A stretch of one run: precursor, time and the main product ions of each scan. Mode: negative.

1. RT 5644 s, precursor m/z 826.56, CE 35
above 20% of base peak:
766.45,767.46

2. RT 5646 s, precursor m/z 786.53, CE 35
above 20% of base peak:
699.49,700.43
5-20%:
419.27
below 5%:
283.33,415.24,417.38,420.35,437.44

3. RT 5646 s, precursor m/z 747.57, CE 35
above 20% of base peak:
687.58

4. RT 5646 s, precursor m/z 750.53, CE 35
above 20% of base peak:
690.68,691.47

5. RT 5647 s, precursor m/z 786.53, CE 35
above 20% of base peak:
700.48,701.49
5-20%:
283.36,417.26,419.31,420.24,699.60,728.51
below 5%:
284.27,416.19,418.34,421.34,438.37,457.58,458.25

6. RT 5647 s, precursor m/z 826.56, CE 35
above 20% of base peak:
766.46,767.44

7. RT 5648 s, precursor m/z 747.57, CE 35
above 20% of base peak:
687.57

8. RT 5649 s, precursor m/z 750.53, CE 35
above 20% of base peak:
690.45,691.45
below 5%:
255.40,701.61

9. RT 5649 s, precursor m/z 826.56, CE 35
above 20% of base peak:
766.49,767.58
below 5%:
739.55

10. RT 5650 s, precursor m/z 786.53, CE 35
above 20% of base peak:
700.37,701.41
5-20%:
283.39,284.36,419.33,420.34,458.14
below 5%:
421.37,456.31,728.53

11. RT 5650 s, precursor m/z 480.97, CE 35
above 20% of base peak:
169.03,218.99,281.06,331.08
5-20%:
255.38,256.32,281.99,407.31,437.23
below 5%:
252.32,265.34,283.25

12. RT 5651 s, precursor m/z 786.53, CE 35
above 20% of base peak:
699.43
5-20%:
283.37,419.30,456.35
below 5%:
415.26,417.30,437.39,455.38

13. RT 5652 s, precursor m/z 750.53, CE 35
above 20% of base peak:
689.86,690.52

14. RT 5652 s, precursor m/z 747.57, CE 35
above 20% of base peak:
687.57

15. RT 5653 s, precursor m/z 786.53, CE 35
above 20% of base peak:
700.49,701.53
5-20%:
419.34,420.36,699.76
below 5%:
283.29,284.30,416.28,417.39,421.41,458.31,728.64

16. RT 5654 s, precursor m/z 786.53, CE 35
above 20% of base peak:
699.41
5-20%:
283.37,419.36
below 5%:
279.31,415.20,417.38

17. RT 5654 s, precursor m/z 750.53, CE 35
above 20% of base peak:
689.77,690.51

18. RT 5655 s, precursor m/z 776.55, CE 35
above 20% of base peak:
716.54,717.59
5-20%:
677.19
below 5%:
577.04

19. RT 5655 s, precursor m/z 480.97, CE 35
above 20% of base peak:
169.00,255.36,280.99,331.07
5-20%:
219.02,231.03,252.13,256.39
below 5%:
251.26,419.35,437.43,462.33,463.48,481.19

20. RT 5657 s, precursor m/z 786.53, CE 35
above 20% of base peak:
699.44
5-20%:
283.33,419.30
below 5%:
415.25,417.32,437.33

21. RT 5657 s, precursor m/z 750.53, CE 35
above 20% of base peak:
689.73,690.49

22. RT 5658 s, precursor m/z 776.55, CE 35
above 20% of base peak:
716.53,717.47
5-20%:
576.98,677.34
below 5%:
255.28

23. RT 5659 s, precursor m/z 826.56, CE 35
above 20% of base peak:
766.53

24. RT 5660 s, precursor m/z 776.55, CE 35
above 20% of base peak:
716.47,717.47
5-20%:
677.35
below 5%:
255.25,577.36

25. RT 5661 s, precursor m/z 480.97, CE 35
above 20% of base peak:
168.88,218.95,255.24,281.07,331.10
5-20%:
252.32,282.03,332.07,436.30,463.45
below 5%:
231.11,383.25,419.40,437.32,443.79,444.66,462.71,481.09

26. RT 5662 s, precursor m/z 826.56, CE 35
above 20% of base peak:
766.51

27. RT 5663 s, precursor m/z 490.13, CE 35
above 20% of base peak:
454.19

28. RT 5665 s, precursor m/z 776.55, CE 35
above 20% of base peak:
716.44
below 5%:
688.56

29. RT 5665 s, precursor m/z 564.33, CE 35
above 20% of base peak:
504.33

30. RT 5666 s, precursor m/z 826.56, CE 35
above 20% of base peak:
766.60
5-20%:
765.98

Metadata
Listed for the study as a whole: food metagenome, blank sample
Instrument: LTQ-FT (Thermo Fisher Scientific)
This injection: food: Bread; organism: food metagenome
Study: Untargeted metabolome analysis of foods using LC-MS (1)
